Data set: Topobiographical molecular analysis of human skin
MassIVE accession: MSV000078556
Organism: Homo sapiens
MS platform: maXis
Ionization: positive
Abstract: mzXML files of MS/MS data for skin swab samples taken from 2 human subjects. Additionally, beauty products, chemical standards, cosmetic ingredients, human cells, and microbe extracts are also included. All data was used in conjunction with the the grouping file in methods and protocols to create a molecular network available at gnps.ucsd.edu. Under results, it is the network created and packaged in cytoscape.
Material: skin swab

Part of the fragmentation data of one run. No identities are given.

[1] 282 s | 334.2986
105.0319 13
107.0854 5
120.9849 6
135.1121 5
146.0631 6
149.0598 36
150.0610 12
159.1155 5
171.0955 4
179.1797 5
184.0776 5
192.0703 4
225.1161 4
237.2108 4
245.1359 6
245.2183 6
250.2602 4
252.2601 5
280.2639 22
281.2676 6
298.2713 22
299.2747 11
316.2834 94
317.2879 35
327.1646 5
332.2700 8
332.3098 6
334.2950 100

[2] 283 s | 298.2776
106.0713 4
109.1072 4
112.0764 5
112.1249 4
120.0803 8
121.1030 7
137.1303 5
151.0780 4
174.1004 4
181.0824 4
197.1921 4
213.0967 4
214.2128 4
220.2085 4
221.1656 4
238.2715 4
248.2323 4
250.2512 11
257.2464 9
258.2561 4
260.2379 4
267.0598 4
268.2590 8
269.2663 4
278.2497 13
280.2644 100
281.2661 30
298.2760 29

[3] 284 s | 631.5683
97.0580 5
133.0858 5
155.0974 6
177.1136 8
185.7870 6
186.1233 6
188.0979 5
192.9890 5
210.1175 5
214.2096 5
248.2399 5
250.2497 10
262.2447 8
278.1791 5
278.2467 6
280.2617 34
281.2648 8
283.2730 7
291.1138 7
298.2747 12
313.1791 5
316.2847 100
317.2878 26
317.6959 6
318.2967 6
331.2014 5
364.7070 6
365.1362 7

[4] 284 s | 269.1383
95.0197 40
139.1190 51
146.0564 40
156.0701 43
158.9600 36
163.1386 43
167.0672 49
167.1426 36
177.1692 32
186.0446 36
194.0899 40
206.1587 43
225.2234 45
233.1915 47
233.2234 45
234.1642 38
235.0139 40
237.0882 38
237.1985 51
259.0972 36
267.1557 100

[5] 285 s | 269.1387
86.0471 6
97.0247 6
99.9967 6
104.0719 6
107.0874 11
110.0731 6
112.1207 6
127.1100 6
137.0917 9
147.0023 6
149.0684 6
161.1485 6
165.1282 6
167.1400 6
169.1124 7
172.9793 7
190.9970 6
199.0045 7
207.1363 6
229.2128 21
230.9530 8
233.1976 7
237.0607 8
239.0672 6
245.0899 7
267.1533 13
267.1964 6
269.1368 100

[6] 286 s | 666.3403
102.0693 9
111.0438 17
113.0638 13
127.0742 15
143.0847 9
152.0719 9
155.0692 78
155.0993 9
161.1031 9
173.0844 26
190.1186 9
199.1251 9
210.1146 9
217.1001 14
261.1336 10
309.2259 11
349.1901 11
370.2072 10
390.2196 11
433.4916 9
482.7841 10
534.9233 11
578.0457 9
605.0638 9
649.3077 100
650.3157 53
651.3134 15
666.3311 99

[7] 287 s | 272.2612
93.0530 3
100.0743 3
113.0659 3
135.1167 3
158.9675 5
181.1600 3
183.1701 5
185.0262 3
211.2084 3
224.2356 9
225.2228 6
225.2415 6
229.2085 4
230.2254 4
236.2356 8
237.2196 9
237.2399 5
238.2378 3
242.1886 4
254.2475 100
255.2496 11
256.2551 4
272.2575 13

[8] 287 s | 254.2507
97.0678 5
105.0335 7
105.0702 6
115.0514 6
116.0496 5
117.0951 7
123.1178 5
135.1186 6
137.1350 6
139.1143 5
154.1633 5
155.1004 6
163.0762 13
163.1488 10
164.1510 5
177.1610 6
179.0938 5
191.1825 5
195.1024 5
203.9720 9
213.0213 6
224.0968 5
224.2384 6
225.2324 5
236.2352 18
237.1434 9
244.0240 6
254.2469 100

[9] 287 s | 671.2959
130.0728 1
133.0872 2
151.1171 1
163.0726 1
168.1106 1
177.1094 1
187.0984 1
230.1409 1
232.1239 1
254.2487 1
263.1295 1
293.6778 1
325.9213 1
331.1990 1
339.9542 1
349.0626 1
365.1380 1
375.1705 1
375.2137 1
378.1922 1
444.0960 1
452.8546 1
648.3847 1
651.3139 2
668.3264 3
669.2695 3
669.3676 1
671.2872 100

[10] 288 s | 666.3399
111.0437 14
124.0785 6
127.0716 6
129.0724 6
155.0699 48
159.1179 6
173.0805 21
207.1177 6
217.1048 7
227.1432 6
287.1718 7
313.1861 6
337.0993 7
347.1891 7
349.1900 6
361.1878 6
369.0756 6
428.1880 7
468.2257 6
527.2465 9
537.4695 6
587.2729 8
605.2885 10
649.3058 91
650.3115 43
651.3094 15
652.3127 7
666.3338 100

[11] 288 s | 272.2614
97.1050 4
99.0763 4
104.0232 4
105.0661 4
107.0792 4
119.0158 4
123.1200 5
124.1060 4
145.0991 4
147.1205 5
152.9780 4
167.1400 4
175.1517 4
188.0843 4
209.1818 4
219.2128 4
224.2376 16
225.2384 7
229.2195 4
230.2253 4
236.2360 10
247.2275 4
254.2468 100
255.1753 4
255.2523 23
256.2278 5
257.2473 4
270.2836 4

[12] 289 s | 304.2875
111.1144 5
113.0553 9
118.0849 5
122.0804 18
123.0826 4
150.0995 6
163.1335 5
169.0839 5
171.1379 5
173.1310 5
185.9226 5
187.1292 5
188.1361 10
256.2610 7
259.1708 7
267.1963 6
268.1945 4
269.1761 5
270.2014 5
271.1688 8
272.1333 5
273.1314 6
273.7232 5
285.2946 6
287.1616 5
301.8368 6
302.2696 14
304.2835 100

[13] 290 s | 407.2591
121.0366 14
122.0369 7
123.0825 8
135.0727 7
145.9819 7
149.0635 8
187.0984 7
191.1399 8
197.1184 7
199.0269 7
213.0619 7
245.0999 8
250.1217 7
257.0369 8
296.2253 7
305.1450 7
310.1112 8
331.0640 9
346.1192 7
350.1557 8
364.2022 7
368.0830 7
370.2263 9
385.1951 11
388.1837 8
389.2395 20
390.2620 8
407.2538 100

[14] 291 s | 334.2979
105.0336 9
121.0417 6
127.0136 6
130.0796 6
131.0498 6
149.0609 41
149.1339 5
150.0605 7
155.1103 6
160.9946 6
189.1247 5
193.1547 7
223.0859 8
229.1315 6
233.2341 6
251.2342 10
254.2487 6
274.0063 5
280.2621 16
297.2015 5
298.2691 15
301.2015 6
316.2837 59
317.2141 6
317.2890 17
318.2884 6
332.1828 6
334.2951 100

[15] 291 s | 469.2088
91.0579 5
105.0713 5
110.0689 5
150.1263 5
153.0936 5
158.0712 5
176.1186 5
202.1302 5
213.0271 5
214.1022 6
221.1123 4
261.1100 11
295.2337 4
303.1960 5
310.1777 6
323.0772 5
326.1223 5
365.1400 4
372.2837 5
380.1979 5
388.2111 4
405.1523 5
409.1819 13
411.1740 4
423.1380 4
445.2029 5
467.3055 6
469.2035 100

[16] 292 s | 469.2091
91.0537 8
95.0896 8
115.0792 8
117.0715 7
125.0957 8
127.1078 7
136.0405 8
145.1016 7
151.1440 7
158.1088 7
176.7869 8
210.1291 7
222.1455 7
229.1285 7
261.1125 7
306.1393 7
327.2150 8
397.2665 8
401.1338 8
407.1881 7
409.1815 14
411.1781 7
411.2064 8
421.7608 8
452.0722 7
461.2332 7
467.7083 9
469.2041 100

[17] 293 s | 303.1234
105.0723 4
107.0861 4
110.1106 4
116.9962 4
121.0286 4
135.1150 4
154.0424 4
204.0117 4
211.0784 4
213.1723 4
238.2520 9
250.0652 4
250.2489 8
251.2390 11
252.2414 4
255.0706 4
256.2247 5
256.2639 9
257.2718 7
258.2242 5
261.1151 4
268.2639 79
269.2663 13
286.2730 100
287.2768 12
296.1501 4
301.1795 4
303.1191 8

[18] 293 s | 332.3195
105.0320 24
149.0594 100
150.0586 16
155.1029 9
176.0712 9
191.1042 9
199.1055 8
200.0437 9
205.0924 12
206.0475 10
231.1698 10
233.2220 9
253.0106 9
262.1179 12
270.2784 9
271.1187 10
271.2289 8
277.1488 9
279.2362 9
293.1896 12
294.2711 9
313.0455 12
314.7647 9
315.2023 9
323.7210 9
330.1205 9
330.2273 9
330.2964 16

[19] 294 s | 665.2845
92.0621 5
97.8766 4
124.0807 9
130.0773 4
133.0858 5
149.0619 5
165.0924 5
177.0880 5
181.0904 6
186.1097 5
209.0955 5
216.1466 5
253.1434 5
261.0287 5
277.2248 6
296.1124 5
316.3010 5
317.1751 5
330.2974 6
335.1830 5
349.8023 5
365.1292 11
439.6737 6
458.2231 5
560.3419 5
587.2606 5
663.3030 13
665.2797 100

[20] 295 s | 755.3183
129.0724 11
137.0931 9
141.0937 12
143.0848 13
155.0880 11
164.1128 9
175.1172 9
193.0992 10
203.1039 9
205.1009 9
243.0434 9
247.0806 9
254.1790 11
259.1420 11
261.0665 14
294.2847 11
373.2011 10
374.2159 16
398.9604 10
411.2131 12
447.2695 11
474.2024 10
476.3091 9
551.5725 10
576.2267 9
710.9213 9
753.4887 14
755.3086 100

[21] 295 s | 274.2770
92.0564 7
109.1001 7
123.1178 8
149.0514 7
151.1171 7
160.9996 8
165.1307 8
191.9903 8
195.1996 9
198.0911 10
199.0970 8
201.1617 7
211.2040 8
212.2340 7
215.1305 7
221.1954 4
226.2527 26
227.2523 8
238.2478 12
240.0458 7
254.0934 9
255.1468 8
255.2167 7
256.2638 100
256.9349 9
257.1804 7
257.2700 12
274.2795 30

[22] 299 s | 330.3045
95.0849 5
105.0321 9
120.0671 5
123.0681 3
149.0592 24
150.0611 5
156.1422 3
171.1067 4
212.0298 3
228.2301 5
232.0573 4
241.1932 3
243.1271 4
250.1657 3
253.3142 3
259.1531 6
259.2316 4
264.2676 12
276.2039 3
276.2664 6
277.2536 10
292.2625 5
293.2048 3
294.2795 100
295.2812 25
311.2046 4
312.2876 14
313.2924 6

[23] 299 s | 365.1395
93.0722 4
96.0439 4
99.0802 4
105.9833 4
106.0611 3
120.0789 4
120.9783 3
130.0524 3
134.0624 3
163.0802 4
168.0616 3
173.0787 3
181.0877 4
217.0538 3
224.1275 5
229.0742 3
229.1916 4
243.0961 6
282.1429 3
306.2435 3
308.1603 5
324.0894 4
329.2141 4
337.6703 3
348.2516 30
349.2541 10
349.3004 4
365.1350 100

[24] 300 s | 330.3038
105.0340 9
110.0605 4
125.0958 3
136.0769 5
149.0592 31
149.1315 3
150.0627 6
171.0956 3
211.2056 12
215.1259 10
259.1539 3
264.2674 18
265.2687 10
292.2639 3
294.2794 100
295.2816 22
312.2870 17
313.1311 3
313.2910 3

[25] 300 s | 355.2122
95.0856 8
105.0328 14
109.0657 12
123.1178 13
141.0866 10
146.0972 10
159.1154 11
161.0652 8
163.1284 9
178.0926 10
178.9188 10
185.0533 10
191.1536 11
197.0123 9
215.1246 9
222.1247 9
225.1100 9
235.1480 9
243.1023 9
267.0826 9
311.1801 9
321.2143 8
353.1087 8
353.1638 10
353.1890 9
353.2341 9
353.2878 8
355.2079 100

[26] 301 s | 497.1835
95.0857 7
97.9967 7
102.0714 8
135.1038 8
157.1253 7
175.1516 8
176.1213 8
191.1071 7
208.1278 7
227.0116 7
261.0631 7
261.1100 44
262.1125 7
291.2195 8
309.1947 7
329.6836 8
346.6523 7
353.1165 7
381.2158 9
437.7000 7
441.2014 7
462.3273 7
463.3063 7
479.2917 7
479.3461 8
480.4846 7
495.3113 11
497.1779 100

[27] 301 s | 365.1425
105.0703 21
133.0858 25
140.9757 21
149.0564 19
156.0653 20
171.1016 18
177.1308 23
179.0626 25
182.0846 18
195.0969 18
210.1119 21
212.1225 24
227.0505 20
232.0787 23
246.1284 19
259.1038 19
268.2018 18
281.1754 31
298.1967 18
299.1932 23
306.2473 18
330.2579 18
344.1431 19
348.2542 100
349.2244 22
349.2525 18
363.1748 34
363.2165 49

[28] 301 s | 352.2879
95.0605 5
104.0701 21
105.0345 4
105.0764 4
107.0937 6
121.0680 4
122.0820 5
141.1292 4
151.0952 5
160.0946 4
177.0594 4
188.1171 4
199.0775 4
206.1732 6
211.0959 4
215.1015 4
216.1657 5
224.0553 5
245.1623 4
260.2381 4
276.1732 4
305.2042 4
312.1843 4
327.2511 5
335.1360 4
336.1779 4
345.2358 4
352.2842 100

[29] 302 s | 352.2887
104.0704 100
105.0733 46
109.1031 23
122.0897 28
123.1201 24
124.9848 23
147.1230 42
149.0612 45
150.1348 26
153.1257 25
160.0903 25
166.1263 27
177.1599 24
181.0390 24
213.1549 25
221.1213 23
233.1097 24
257.0402 25
284.2010 26
289.2235 24
297.2223 24
306.2124 24
310.0133 25
317.2568 49
319.2236 25
333.1659 25
333.2929 25
350.2025 25

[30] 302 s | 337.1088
107.0848 5
150.0728 5
169.8995 5
171.0938 5
181.1306 5
206.0104 5
207.0677 5
221.9589 5
257.1263 5
275.1992 5
281.1635 6
288.2377 5
293.1160 6
295.1931 5
304.2289 5
311.0505 6
311.1818 5
314.2147 5
317.0195 5
317.2001 7
319.2253 4
332.2193 5
335.1846 8
335.2202 6
337.1048 100

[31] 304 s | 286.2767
238.2516 12
239.2579 4
250.2507 11
268.2627 100
269.2678 12

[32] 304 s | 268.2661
105.0328 46
110.0627 38
116.0432 38
121.0981 40
121.1205 48
125.0938 50
135.1161 85
142.1301 42
149.1291 37
155.0757 37
158.1013 52
174.1372 44
183.1271 44
185.1129 42
189.0509 38
198.9008 42
209.1933 46
211.2056 38
215.1276 48
221.0740 42
224.2070 42
226.9935 52
235.1786 38
238.2518 100
239.2596 44
249.1830 38
250.2536 67
251.1997 56

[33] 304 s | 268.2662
97.0698 45
107.0864 43
109.0616 41
113.0998 38
117.0651 33
127.0742 36
127.1078 33
137.1327 38
159.1155 33
191.1895 36
203.1380 48
204.1197 40
209.1905 41
221.0740 36
221.1213 33
227.0355 34
229.2219 45
231.1073 43
238.2487 100
250.1658 36
250.2533 78
251.2064 29
251.2481 41
266.2515 34

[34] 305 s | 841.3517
109.0595 9
121.1008 9
123.0848 11
131.0862 11
155.0878 11
159.0779 9
177.0779 9
183.0329 11
198.1332 11
208.1421 10
219.1182 16
227.1284 10
234.0365 10
236.1534 10
257.1613 11
286.2696 18
303.1858 11
313.0315 10
365.2086 12
365.6572 10
534.0823 10
541.2362 13
557.3668 11
654.2563 11
836.4390 10
838.4031 11
839.3110 15
841.3475 100

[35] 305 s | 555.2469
113.0913 4
117.0700 6
119.0874 4
131.0850 4
133.0813 4
142.0923 4
155.0955 4
184.0809 4
205.1409 4
211.1727 4
217.1085 5
233.1522 6
285.0732 5
288.2040 4
296.1623 4
351.1799 6
392.2375 4
437.7166 4
439.0280 4
495.2388 5
504.3450 5
511.0250 4
520.3719 4
520.9981 4
521.3540 4
541.3740 4
553.3082 7
555.2406 100

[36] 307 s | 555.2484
105.0662 8
116.0553 8
129.0725 7
130.0752 7
131.0838 9
133.0859 12
139.0816 9
144.0903 7
153.9709 8
159.1206 9
171.0808 7
171.1173 8
177.0568 8
195.0931 7
199.1218 8
217.0979 7
223.1752 8
239.1996 9
263.1588 7
268.9448 8
277.1820 9
299.3550 9
309.2017 9
318.2978 10
507.3011 8
540.3503 9
553.3699 8
555.2424 100

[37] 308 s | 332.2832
104.0706 88
104.1084 5
105.0337 17
105.0744 13
107.0875 5
109.0978 5
111.0767 6
111.1145 5
122.0813 19
149.0593 84
150.0646 7
151.0579 6
195.0469 5
200.0410 7
211.2046 8
215.1160 5
220.1083 7
223.0949 5
270.2836 6
277.2156 7
279.2292 10
280.6888 7
290.1776 6
311.6750 6
314.2690 7
315.2648 11
330.3011 40
332.2798 100

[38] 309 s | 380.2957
93.0434 34
110.0705 92
111.0736 19
121.0942 17
122.1007 17
135.0774 17
147.1157 15
156.0755 100
161.1006 14
171.1198 17
180.9165 15
209.1186 17
211.0900 15
223.1216 14
241.1531 15
248.1320 17
249.1447 20
251.0809 15
265.1300 17
276.1334 15
334.2835 49
343.1846 16
351.1909 17
359.2293 14
362.2769 25
364.2137 17
377.7130 17
378.3470 14

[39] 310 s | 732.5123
177.0511 4
252.2728 3
254.2773 3
270.2747 4
282.2773 6
300.2903 6
301.2995 3
316.2788 4
316.3210 12
317.3224 3
318.3006 100
319.3025 26
320.3056 8
408.2481 3
411.2386 4
732.5041 7

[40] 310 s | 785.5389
268.2635 100
269.2654 24
371.3253 70
372.3282 20

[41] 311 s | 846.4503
107.0845 4
119.0857 35
129.0562 3
135.0796 16
147.0617 4
281.1382 5
282.1440 3
295.1178 3
303.1258 4
397.1967 5
415.2111 100
416.2136 33
417.2190 5
432.2368 21
433.2479 10
434.1931 3
434.2480 3
437.1933 96
438.1959 7
485.9527 3
843.3602 3

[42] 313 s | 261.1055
127.1011 40
128.0602 40
133.0744 40
137.0629 34
139.0722 31
163.1108 37
173.0684 35
196.0703 32
201.1647 34
208.1451 32
225.1809 20
243.1870 100
243.2315 55
245.0721 45
259.0977 57

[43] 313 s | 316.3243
105.0345 19
105.0703 16
106.0866 51
107.0813 15
119.0853 17
123.1312 15
135.0867 21
143.1014 15
149.0591 100
151.0683 25
157.0929 17
163.0707 15
165.1640 17
168.0540 14
177.0911 15
194.1344 14
207.2166 15
215.0402 15
233.2215 15
252.8969 14
255.1724 16
267.1543 15
269.2644 15
274.1875 15
279.2377 21
281.2088 15
301.1807 15
314.3199 16

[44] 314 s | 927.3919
119.0853 8
131.0853 9
143.0833 14
167.0873 20
205.0992 15
221.1175 11
229.9202 13
236.9598 8
247.1480 9
254.1601 12
305.1866 14
319.9390 8
321.9220 12
355.1858 9
439.1989 9
565.9607 10
567.2583 16
567.2971 10
627.2770 10
640.6718 9
677.9893 13
706.8189 10
831.6041 9
923.0172 76
923.4263 9
924.0154 32
925.0068 15
927.3860 100

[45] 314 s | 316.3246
105.0335 6
106.0499 7
147.1181 1
149.0595 6
153.1306 1
163.0763 12
165.0848 2
165.1231 2
167.0656 1
167.1041 1
177.0883 2
178.0954 1
187.0713 1
205.1124 1
211.2046 2
217.0832 1
226.0837 1
264.1628 1
265.2174 1
276.0376 1
279.2281 3
280.2391 2
281.2076 4
298.2332 2
299.2163 2
301.2239 1
314.2687 2
316.3206 100

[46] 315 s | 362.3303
91.0518 11
95.0857 12
97.0658 15
103.8995 11
105.0328 22
106.0332 21
123.0826 12
156.0752 18
163.0749 100
164.0811 20
191.1757 12
217.1945 22
223.0771 11
233.0672 12
233.1188 12
261.2365 12
261.2590 11
267.1607 11
282.1598 12
308.3001 11
313.6721 13
326.3041 39
342.2874 13
344.3156 89
345.3173 25
346.3117 15
360.2990 16
362.3275 100

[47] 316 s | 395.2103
98.0990 8
105.0343 41
113.0237 7
137.0605 7
151.0438 8
155.0583 7
167.1144 8
169.0814 7
177.0917 100
178.0961 10
195.0997 7
195.1265 8
201.1083 14
225.1340 7
254.2058 9
259.2093 8
272.1171 8
273.1683 16
329.1854 8
344.1947 7
353.1799 8
357.2460 8
359.2218 8
377.2402 9
380.2601 8
381.2107 7
391.2535 7
393.2749 10

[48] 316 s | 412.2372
82.9817 6
101.0585 12
103.0520 11
104.0577 8
105.0327 27
106.0509 6
107.0886 6
111.0416 9
119.0845 100
123.0473 7
133.0574 8
135.0804 17
147.1133 6
149.0587 6
167.0964 7
177.0909 90
178.0946 15
201.1112 13
273.1700 23
281.1353 11
324.2507 8
351.1692 9
362.2090 7
368.1557 7
377.2379 8
377.2688 7
380.7178 8
382.1469 7

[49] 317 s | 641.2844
91.0519 11
117.0717 6
121.1009 11
129.0699 9
133.0652 6
137.0950 6
157.1054 7
169.0970 9
185.1238 6
193.1134 8
199.1453 27
205.1239 7
207.1393 6
265.1334 7
282.2776 12
295.0119 6
308.1432 6
312.2252 7
318.1500 7
327.1504 9
344.3239 6
357.2236 8
371.1952 6
394.2011 7
398.1629 7
590.4219 6
609.3712 7
641.2778 100

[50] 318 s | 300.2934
106.0898 7
107.0834 6
120.0659 8
135.1213 7
155.0014 8
157.0915 6
169.0452 6
177.1070 7
179.1424 6
179.1797 6
187.1692 6
193.1604 7
197.0487 6
227.0924 6
236.8282 6
249.0192 6
252.2684 19
253.1910 9
254.2298 6
257.2380 6
260.1193 6
260.2476 7
262.9007 6
277.2084 9
280.2292 6
282.2767 100
283.2859 11
298.1623 7

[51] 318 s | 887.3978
117.0586 6
151.0634 6
173.0840 6
183.1002 7
211.1305 6
223.0979 6
254.2774 6
312.9260 6
317.2213 6
328.1653 8
335.2160 6
369.3623 6
371.0802 7
385.0990 6
393.1792 7
414.9933 8
439.2446 6
505.1266 7
521.2431 6
549.9091 6
581.3493 6
601.2325 6
618.2432 6
740.2070 7
747.3489 7
831.5580 6
883.3530 6
887.3911 100
